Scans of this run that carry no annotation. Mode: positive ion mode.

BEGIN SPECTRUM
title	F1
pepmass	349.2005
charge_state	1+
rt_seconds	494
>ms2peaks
349.198   1.00
331.189   0.41
83.049   0.27
313.179   0.27
285.184   0.26
119.085   0.25
189.127   0.24
145.101   0.23
171.117   0.22
121.101   0.18
END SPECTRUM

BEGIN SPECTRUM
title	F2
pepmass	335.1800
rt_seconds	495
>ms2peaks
335.181   1.00
317.210   0.54
317.173   0.54
299.200   0.46
121.101   0.44
107.085   0.44
271.169   0.39
95.085   0.38
199.148   0.36
145.101   0.34
END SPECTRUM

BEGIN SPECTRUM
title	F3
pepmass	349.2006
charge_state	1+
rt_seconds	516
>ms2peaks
349.198   1.00
285.184   0.69
331.189   0.49
107.085   0.34
313.179   0.34
135.080   0.30
95.085   0.29
119.085   0.29
157.101   0.28
159.117   0.26
END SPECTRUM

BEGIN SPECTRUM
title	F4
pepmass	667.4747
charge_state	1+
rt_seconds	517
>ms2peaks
109.065   1.00
157.100   0.92
107.086   0.88
109.101   0.85
121.101   0.77
171.117   0.73
81.070   0.71
151.075   0.68
119.086   0.65
131.086   0.61
END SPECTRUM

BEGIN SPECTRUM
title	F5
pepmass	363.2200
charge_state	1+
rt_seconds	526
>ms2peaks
345.205   1.00
95.085   0.79
107.085   0.72
145.101   0.70
121.101   0.68
109.101   0.63
159.117   0.62
81.070   0.61
93.070   0.61
105.069   0.61
END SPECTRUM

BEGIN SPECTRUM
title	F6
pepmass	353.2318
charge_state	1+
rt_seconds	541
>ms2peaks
353.229   1.00
217.158   0.71
317.210   0.62
171.102   0.60
109.101   0.53
335.223   0.45
95.085   0.43
107.085   0.43
121.101   0.42
183.101   0.37
END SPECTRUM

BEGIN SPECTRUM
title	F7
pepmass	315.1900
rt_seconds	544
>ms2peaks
297.111   1.00
282.088   0.29
297.182   0.17
267.064   0.15
253.085   0.11
269.116   0.10
236.083   0.05
238.098   0.05
207.080   0.04
269.152   0.04
END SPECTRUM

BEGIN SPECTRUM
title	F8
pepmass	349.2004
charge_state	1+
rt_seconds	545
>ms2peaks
349.198   1.00
331.189   0.44
285.184   0.41
119.085   0.33
107.085   0.32
95.085   0.30
121.101   0.29
145.101   0.28
332.193   0.27
313.178   0.27
END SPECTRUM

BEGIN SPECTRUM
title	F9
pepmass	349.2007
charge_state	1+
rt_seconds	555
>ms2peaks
349.197   1.00
107.085   0.62
331.189   0.59
303.195   0.42
285.185   0.35
332.194   0.34
95.085   0.33
119.085   0.33
109.101   0.31
159.116   0.31
END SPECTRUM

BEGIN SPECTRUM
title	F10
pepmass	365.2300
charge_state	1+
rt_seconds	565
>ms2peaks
95.085   1.00
109.101   0.90
107.085   0.85
159.117   0.83
81.070   0.82
215.143   0.81
133.101   0.77
121.101   0.76
93.070   0.71
105.070   0.68
END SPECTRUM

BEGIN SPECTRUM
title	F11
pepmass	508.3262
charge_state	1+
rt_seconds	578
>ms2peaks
104.107   1.00
508.332   0.77
95.085   0.41
109.101   0.40
107.085   0.39
81.070   0.36
121.101   0.34
119.086   0.31
135.117   0.31
93.070   0.30
END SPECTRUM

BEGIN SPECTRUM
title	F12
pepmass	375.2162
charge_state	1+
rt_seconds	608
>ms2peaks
375.212   1.00
109.101   0.29
95.085   0.26
357.204   0.25
121.101   0.25
81.070   0.22
107.086   0.22
357.243   0.20
133.101   0.19
119.085   0.16
END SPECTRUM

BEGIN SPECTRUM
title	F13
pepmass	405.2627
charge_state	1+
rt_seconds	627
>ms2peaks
405.259   1.00
149.023   0.72
109.101   0.45
95.085   0.35
81.070   0.30
107.085   0.30
93.070   0.20
121.101   0.20
119.085   0.20
133.101   0.20
END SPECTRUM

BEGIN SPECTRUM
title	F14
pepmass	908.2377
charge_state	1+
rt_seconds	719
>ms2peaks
355.069   1.00
299.061   0.86
91.057   0.77
285.009   0.65
359.028   0.65
225.042   0.27
429.088   0.27
371.101   0.26
167.055   0.19
223.063   0.18
END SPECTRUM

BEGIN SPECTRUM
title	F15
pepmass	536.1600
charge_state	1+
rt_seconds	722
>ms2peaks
299.061   1.00
167.055   0.30
344.976   0.16
149.045   0.14
415.036   0.13
91.057   0.12
281.050   0.11
359.028   0.09
239.094   0.09
283.030   0.07
END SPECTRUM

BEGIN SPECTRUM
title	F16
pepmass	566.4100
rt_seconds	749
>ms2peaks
311.313   1.00
283.282   0.86
282.275   0.75
310.305   0.67
281.294   0.24
309.325   0.24
328.339   0.20
299.305   0.20
300.308   0.19
327.336   0.16
END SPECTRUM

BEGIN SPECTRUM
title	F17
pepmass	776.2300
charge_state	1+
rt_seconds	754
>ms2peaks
299.061   1.00
355.069   0.98
91.057   0.83
285.009   0.77
359.028   0.70
225.043   0.34
167.055   0.32
223.063   0.30
371.101   0.25
429.088   0.21
END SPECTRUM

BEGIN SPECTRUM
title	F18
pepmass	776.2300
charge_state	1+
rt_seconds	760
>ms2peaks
355.069   1.00
299.061   0.94
91.057   0.65
359.028   0.60
285.009   0.59
223.063   0.28
371.101   0.27
225.043   0.26
167.055   0.25
429.088   0.25
END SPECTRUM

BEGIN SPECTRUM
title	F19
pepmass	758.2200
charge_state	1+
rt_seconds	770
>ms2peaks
299.061   1.00
359.028   0.37
167.055   0.36
91.057   0.32
239.095   0.24
225.043   0.19
344.976   0.16
149.045   0.16
355.070   0.14
415.036   0.13
END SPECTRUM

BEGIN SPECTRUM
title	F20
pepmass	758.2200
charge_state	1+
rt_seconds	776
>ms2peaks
299.061   1.00
359.028   0.38
167.055   0.35
91.057   0.35
239.094   0.26
225.043   0.20
149.045   0.16
344.976   0.15
355.069   0.13
415.036   0.13
END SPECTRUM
